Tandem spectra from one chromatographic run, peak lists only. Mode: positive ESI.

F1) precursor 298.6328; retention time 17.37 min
mz = [145.022, 169.116, 194.053, 207.116, 214.241, 225.052, 237.842, 239.130, 245.240, 250.811, 252.025, 254.303, 254.991, 255.991, 261.147, 268.249, 270.897, 277.822, 279.335, 280.257, 284.335]
intensity = [252, 369, 303, 224, 304, 261, 293, 542, 496, 441, 576, 724, 367, 619, 275, 357, 262, 999, 758, 694, 540]

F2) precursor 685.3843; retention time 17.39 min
mz = [355.031, 356.014, 358.989, 374.460, 397.209, 415.249, 429.026, 430.051, 431.015, 511.469, 513.407, 515.311, 527.305, 617.529, 639.167, 639.403, 640.315, 641.289, 649.418, 663.487, 666.560, 667.490, 668.359, 679.378, 680.390, 681.566, 682.246, 683.382]
intensity = [292, 79, 61, 79, 65, 135, 999, 609, 305, 84, 140, 98, 64, 127, 77, 65, 600, 203, 78, 75, 194, 222, 170, 146, 199, 213, 76, 663]

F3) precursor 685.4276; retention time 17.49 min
mz = [268.941, 325.003, 355.050, 356.029, 358.953, 360.049, 415.066, 416.187, 429.012, 429.993, 430.999, 444.992, 617.422, 640.288, 641.239, 666.648, 667.602, 668.282, 683.364]
intensity = [51, 60, 163, 40, 40, 57, 38, 41, 999, 320, 205, 36, 49, 94, 44, 103, 133, 60, 130]

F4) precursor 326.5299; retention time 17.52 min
mz = [181.209, 184.159, 232.943, 234.120, 257.962, 265.195, 266.236, 282.209, 296.148, 297.271, 301.798, 303.853, 304.849, 310.303]
intensity = [548, 743, 886, 380, 394, 519, 714, 999, 442, 424, 953, 617, 514, 342]

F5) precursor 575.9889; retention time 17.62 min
mz = [177.167, 238.150, 238.988, 239.205, 255.283, 263.144, 269.272, 296.228, 313.275, 314.346, 319.261, 320.249, 501.445, 531.220, 533.279, 534.262, 535.314, 552.939, 554.678, 554.897, 556.182, 558.044, 558.503, 559.176, 559.414, 565.336, 573.308, 574.309]
intensity = [121, 83, 167, 161, 89, 235, 86, 88, 253, 110, 380, 172, 84, 999, 431, 208, 116, 198, 93, 95, 91, 101, 449, 134, 110, 107, 90, 230]

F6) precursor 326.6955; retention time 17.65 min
mz = [184.218, 186.227, 221.143, 233.086, 239.036, 301.777, 305.234, 307.206, 308.797, 309.241, 311.056, 323.742]
intensity = [49, 999, 35, 66, 43, 73, 31, 42, 37, 62, 32, 35]

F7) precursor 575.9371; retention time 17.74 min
mz = [187.116, 238.808, 239.234, 245.187, 263.180, 296.311, 301.255, 313.277, 314.180, 319.217, 349.053, 381.389, 415.116, 423.119, 501.379, 527.772, 531.220, 533.238, 535.237, 547.022, 553.273, 555.922, 556.266, 558.060, 558.480, 559.359, 560.410, 574.291]
intensity = [200, 238, 316, 659, 629, 349, 248, 464, 291, 999, 217, 207, 218, 270, 427, 208, 269, 438, 409, 262, 282, 239, 302, 234, 858, 199, 268, 407]

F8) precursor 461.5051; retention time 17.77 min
mz = [151.097, 153.103, 167.078, 177.092, 181.065, 182.070, 191.050, 192.103, 265.247, 429.408, 430.379, 437.662, 438.743, 439.055, 441.195]
intensity = [119, 239, 31, 100, 999, 161, 56, 35, 69, 282, 115, 37, 49, 33, 38]

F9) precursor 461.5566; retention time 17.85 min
mz = [151.099, 153.078, 154.042, 177.070, 181.097, 182.087, 191.069, 345.240, 415.175, 429.376, 430.359]
intensity = [79, 156, 33, 68, 999, 150, 54, 30, 46, 287, 77]

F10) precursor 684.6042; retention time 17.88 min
mz = [268.909, 282.332, 324.979, 355.011, 356.067, 357.033, 358.972, 359.729, 362.157, 428.400, 429.024, 430.025, 431.013, 464.364, 637.237, 640.300, 648.610, 665.125, 666.610, 667.636]
intensity = [47, 45, 50, 233, 97, 32, 44, 43, 46, 31, 999, 468, 194, 38, 32, 53, 100, 35, 819, 309]

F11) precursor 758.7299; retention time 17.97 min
mz = [268.908, 429.152, 455.280, 456.053, 490.054, 503.102, 523.239, 573.449, 601.710, 614.522, 631.178, 686.053, 704.163, 711.425, 713.158, 713.760, 714.898, 715.304, 717.328, 723.523, 727.897, 733.368, 736.360, 737.296, 737.603, 739.605, 740.859, 741.602]
intensity = [312, 438, 338, 417, 425, 319, 353, 301, 308, 311, 398, 329, 342, 617, 383, 326, 356, 335, 999, 462, 664, 385, 481, 418, 563, 499, 523, 311]

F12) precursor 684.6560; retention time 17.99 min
mz = [282.305, 354.991, 355.982, 357.047, 360.698, 375.163, 427.924, 428.174, 429.035, 430.026, 431.017, 445.084, 464.525, 534.155, 640.324, 642.638, 644.127, 648.525, 649.445, 661.057, 662.259, 663.115, 665.544, 666.589, 666.773, 667.668, 680.467]
intensity = [45, 226, 38, 94, 33, 36, 37, 30, 999, 297, 123, 67, 31, 35, 38, 32, 33, 80, 73, 32, 36, 37, 32, 719, 115, 388, 56]

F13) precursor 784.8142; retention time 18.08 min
mz = [235.268, 406.397, 520.272, 522.701, 528.272, 529.500, 530.522, 566.241, 599.442, 651.616, 685.329, 685.553, 720.698, 725.398, 730.427, 731.857, 735.867, 737.465, 738.651, 756.898, 764.023, 764.576, 765.360, 766.204, 766.896, 775.170, 780.851, 782.549]
intensity = [353, 297, 368, 336, 361, 477, 353, 346, 570, 324, 333, 334, 444, 655, 715, 639, 449, 691, 532, 310, 327, 962, 999, 866, 956, 708, 490, 371]

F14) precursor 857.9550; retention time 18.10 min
mz = [282.982, 408.466, 464.116, 575.475, 576.418, 577.438, 597.418, 598.422, 599.413, 600.417, 601.438, 670.397, 712.272, 757.820, 758.376, 759.366, 782.397, 796.408, 798.131, 799.426, 808.527, 810.262, 811.474, 826.677, 834.869, 837.410, 840.252, 848.622]
intensity = [999, 93, 116, 434, 136, 121, 842, 297, 309, 186, 178, 93, 103, 101, 167, 105, 119, 191, 102, 97, 124, 125, 95, 94, 163, 131, 151, 92]

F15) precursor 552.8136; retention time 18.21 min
mz = [359.891, 361.885, 362.883, 455.152, 471.724, 473.042, 473.316, 473.863, 474.242, 489.996, 490.419, 490.768, 491.027, 491.419, 491.961, 492.364, 492.794, 493.176, 494.519, 495.463, 496.224, 521.101, 522.576, 522.980, 523.255, 523.583, 523.858, 524.115]
intensity = [105, 999, 147, 101, 121, 97, 83, 122, 59, 65, 55, 65, 67, 99, 166, 120, 96, 92, 73, 74, 49, 53, 51, 89, 102, 63, 81, 55]

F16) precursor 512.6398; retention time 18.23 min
mz = [453.307, 471.714, 472.768, 473.274, 483.584, 484.767, 485.089, 485.580, 486.072, 486.430, 486.948, 487.209, 488.585, 489.760, 490.139, 490.962, 491.663, 491.987, 492.553, 493.156, 494.737, 495.322, 503.336, 503.801, 504.527, 504.891, 506.537, 510.812]
intensity = [327, 438, 546, 331, 339, 560, 382, 388, 580, 355, 381, 723, 504, 371, 477, 415, 363, 781, 313, 331, 447, 999, 307, 414, 303, 466, 339, 306]

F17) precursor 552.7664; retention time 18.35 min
mz = [359.940, 361.871, 362.861, 455.184, 472.400, 472.853, 473.160, 474.806, 475.386, 490.212, 490.520, 491.133, 491.489, 491.796, 492.105, 492.389, 492.763, 493.032, 493.841, 494.419, 495.154, 496.401, 522.649, 523.075, 523.512, 523.914, 524.259, 550.713]
intensity = [124, 999, 105, 53, 53, 84, 102, 67, 67, 53, 87, 129, 85, 53, 116, 146, 134, 70, 80, 56, 72, 55, 55, 98, 119, 119, 66, 57]

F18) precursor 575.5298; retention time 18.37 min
mz = [319.302, 339.006, 428.898, 455.279, 456.320, 476.753, 494.163, 495.225, 500.998, 501.466, 513.093, 513.696, 514.737, 515.755, 525.055, 527.609, 528.004, 531.991, 533.399, 538.102, 544.507, 545.835, 547.214, 552.739, 553.810, 556.931, 566.260, 567.772]
intensity = [94, 102, 93, 999, 260, 95, 124, 206, 86, 88, 122, 191, 204, 163, 111, 112, 133, 85, 93, 90, 187, 114, 91, 271, 153, 117, 145, 90]

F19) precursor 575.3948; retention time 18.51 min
mz = [375.891, 376.803, 435.959, 455.322, 456.179, 476.772, 496.682, 497.745, 498.880, 514.674, 515.284, 517.935, 527.756, 528.290, 528.570, 529.866, 530.420, 534.155, 534.328, 538.884, 545.525, 550.572, 551.043, 552.667, 556.279, 559.585, 566.553, 572.916]
intensity = [172, 148, 155, 999, 518, 370, 173, 152, 211, 542, 226, 155, 246, 183, 165, 184, 157, 139, 233, 143, 198, 395, 263, 393, 318, 240, 165, 229]

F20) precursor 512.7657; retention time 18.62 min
mz = [471.721, 473.274, 484.705, 485.667, 486.103, 486.368, 486.580, 487.396, 487.768, 488.508, 489.675, 490.569, 490.872, 491.110, 491.377, 491.720, 492.060, 492.919, 493.223, 493.559, 494.090, 494.452, 494.723, 497.297, 503.827, 505.011, 505.472, 506.098]
intensity = [489, 403, 417, 520, 999, 438, 383, 419, 460, 439, 390, 371, 356, 369, 507, 329, 758, 446, 612, 455, 406, 418, 466, 496, 455, 600, 360, 492]

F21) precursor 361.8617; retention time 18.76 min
mz = [155.876, 172.000, 199.999, 202.990, 217.865, 218.945, 261.953, 286.178, 287.005, 287.855, 289.146, 289.908, 313.975, 315.758, 317.854, 334.836, 336.085, 336.894, 338.198, 338.868, 340.048, 340.730, 342.204, 343.011, 343.184, 344.029, 346.944, 358.182]
intensity = [82, 238, 696, 80, 73, 75, 999, 115, 646, 166, 80, 612, 90, 94, 174, 95, 65, 74, 232, 154, 149, 67, 68, 133, 73, 159, 85, 72]

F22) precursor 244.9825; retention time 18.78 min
mz = [120.126, 138.084, 154.053, 171.088, 172.990, 173.971, 175.865, 180.866, 186.928, 201.963, 202.824, 203.780, 203.971, 217.073, 219.978, 220.991, 221.930, 236.273]
intensity = [77, 30, 46, 110, 999, 90, 34, 33, 56, 84, 54, 44, 41, 129, 61, 40, 44, 45]

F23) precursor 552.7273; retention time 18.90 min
mz = [359.889, 361.885, 362.876, 455.201, 474.060, 474.479, 476.471, 489.886, 490.380, 490.968, 491.327, 492.036, 492.334, 492.949, 493.248, 493.475, 493.683, 494.316, 494.795, 496.673, 497.328, 498.697, 521.049, 521.828, 522.847, 523.118, 523.403, 523.714]
intensity = [127, 999, 127, 80, 52, 64, 65, 61, 57, 104, 106, 104, 67, 152, 81, 95, 53, 52, 166, 53, 66, 59, 61, 56, 73, 90, 152, 139]

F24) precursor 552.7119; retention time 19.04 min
mz = [361.827, 362.878, 402.741, 410.241, 455.241, 469.927, 473.118, 476.712, 477.119, 487.584, 490.833, 491.087, 492.456, 493.117, 494.801, 500.584, 504.898, 506.237, 512.147, 522.291, 523.152, 524.924, 525.428, 530.493, 531.460, 533.647, 537.785, 539.660]
intensity = [759, 301, 243, 220, 486, 173, 444, 263, 454, 326, 409, 205, 371, 999, 322, 263, 160, 343, 160, 361, 253, 221, 377, 329, 268, 282, 152, 602]

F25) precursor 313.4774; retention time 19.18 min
mz = [109.131, 111.080, 113.065, 123.083, 137.059, 149.045, 163.208, 171.085, 181.079, 191.147, 201.053, 205.110, 220.209, 242.959, 251.239, 256.999, 257.284, 268.053, 293.960, 311.945]
intensity = [899, 41, 296, 65, 395, 171, 73, 264, 34, 153, 439, 48, 157, 159, 55, 332, 999, 503, 645, 344]

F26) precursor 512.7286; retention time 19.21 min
mz = [473.723, 474.274, 475.147, 475.715, 484.569, 484.959, 485.313, 485.846, 486.370, 486.993, 489.773, 490.515, 491.057, 491.444, 492.021, 493.027, 493.729, 494.776, 495.331, 495.502, 495.867, 496.185, 497.149, 499.358, 499.894, 501.241, 503.847, 508.061]
intensity = [343, 365, 320, 472, 464, 453, 346, 415, 228, 564, 230, 576, 534, 999, 447, 730, 692, 382, 615, 657, 608, 831, 334, 319, 302, 261, 280, 280]

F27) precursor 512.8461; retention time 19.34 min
mz = [472.183, 478.117, 481.419, 485.537, 486.545, 490.123, 490.372, 490.910, 491.385, 491.796, 492.412, 492.891, 493.557, 494.401, 494.809, 495.047, 495.385, 496.282, 496.758, 503.836, 504.264, 504.712, 505.232, 505.553, 505.806, 507.185, 507.556, 509.209]
intensity = [467, 431, 387, 999, 334, 248, 338, 501, 467, 452, 315, 310, 219, 268, 568, 270, 665, 237, 496, 221, 299, 388, 253, 325, 223, 203, 215, 733]

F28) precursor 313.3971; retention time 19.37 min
mz = [109.138, 113.147, 123.135, 137.917, 139.140, 184.208, 195.147, 221.240, 233.115, 239.033, 240.209, 257.271, 272.834, 293.709, 295.116, 296.677, 297.286, 309.865]
intensity = [421, 928, 999, 92, 155, 104, 155, 485, 123, 289, 331, 407, 150, 167, 386, 116, 160, 190]

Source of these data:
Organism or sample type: Fungi
Acquired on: amaZon X
Preparation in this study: Crude extracts of fungal strains in pure culture analysed by UPLC-ESI-MS/MS on an amaZon X ion trap.
Setting: root endosphere isolate
Material: crude extract of pure fungal culture
Method: UPLC-ESI-MS/MS, amaZon X
Data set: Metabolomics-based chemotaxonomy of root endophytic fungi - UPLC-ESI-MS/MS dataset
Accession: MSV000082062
